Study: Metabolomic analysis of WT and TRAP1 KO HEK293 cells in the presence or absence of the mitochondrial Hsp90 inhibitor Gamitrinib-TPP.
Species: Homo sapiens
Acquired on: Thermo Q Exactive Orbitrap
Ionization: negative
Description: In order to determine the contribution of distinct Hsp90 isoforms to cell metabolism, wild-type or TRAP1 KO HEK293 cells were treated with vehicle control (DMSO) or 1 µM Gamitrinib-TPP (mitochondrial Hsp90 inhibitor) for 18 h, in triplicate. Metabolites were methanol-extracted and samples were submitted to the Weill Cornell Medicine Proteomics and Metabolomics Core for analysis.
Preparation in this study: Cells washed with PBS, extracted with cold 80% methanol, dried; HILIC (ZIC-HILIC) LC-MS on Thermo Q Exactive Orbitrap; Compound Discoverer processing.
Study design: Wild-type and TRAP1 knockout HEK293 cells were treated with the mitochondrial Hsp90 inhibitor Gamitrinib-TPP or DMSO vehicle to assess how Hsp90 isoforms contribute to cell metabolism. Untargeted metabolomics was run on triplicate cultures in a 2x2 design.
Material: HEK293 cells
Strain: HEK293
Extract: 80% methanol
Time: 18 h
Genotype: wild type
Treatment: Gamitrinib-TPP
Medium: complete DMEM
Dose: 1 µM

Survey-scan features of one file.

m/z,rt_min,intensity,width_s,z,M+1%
127.015,18.31,9.2e5,5,-,-
89.025,18.36,3.6e6,5,-,-
166.994,18.42,1.0e6,7,-,-
135.945,18.58,4.6e5,83,1,4
406.903,18.62,6.1e5,111,1,21
166.994,18.69,1.1e6,22,-,-
172.958,18.71,4.9e6,217,-,-
89.025,18.71,3.6e6,8,-,-
232.925,18.71,6.7e5,86,-,-
112.986,18.73,7.1e5,91,-,-
99.006,18.80,4.9e5,349,-,-
127.015,18.84,9.3e5,11,-,-
155.002,18.86,4.0e6,38,-,-
232.979,18.86,1.1e6,213,-,-
89.025,18.93,3.6e6,16,-,-
179.014,18.93,7.7e5,149,-,-
121.031,18.93,5.0e5,441,-,-
221.025,18.95,9.3e5,151,-,-
141.017,20.76,1.6e6,4,1,4
146.966,20.76,7.1e5,4,-,-
133.014,20.83,9.8e5,8,1,4
117.020,20.83,9.6e5,8,1,4
98.025,20.83,4.4e5,10,-,-
96.970,21.03,3.8e5,7,-,-
141.017,21.15,5.8e5,6,-,-
172.958,21.15,4.6e5,6,-,-
83.025,21.26,4.0e5,8,-,-
98.025,21.40,7.4e5,4,-,-
155.002,21.40,6.2e5,9,1,3
75.009,21.42,1.2e6,4,-,-
106.041,21.42,7.6e5,4,-,-
92.026,21.42,5.4e5,7,-,-
97.041,21.42,5.4e5,4,-,-
85.004,21.42,5.1e5,7,-,-
107.025,21.42,4.9e5,5,-,-
96.970,21.42,4.9e5,5,-,-
113.036,21.42,4.6e5,5,-,-
95.025,21.42,4.6e5,5,-,-
84.009,21.42,4.2e5,5,-,-
102.020,21.42,4.0e5,4,-,-
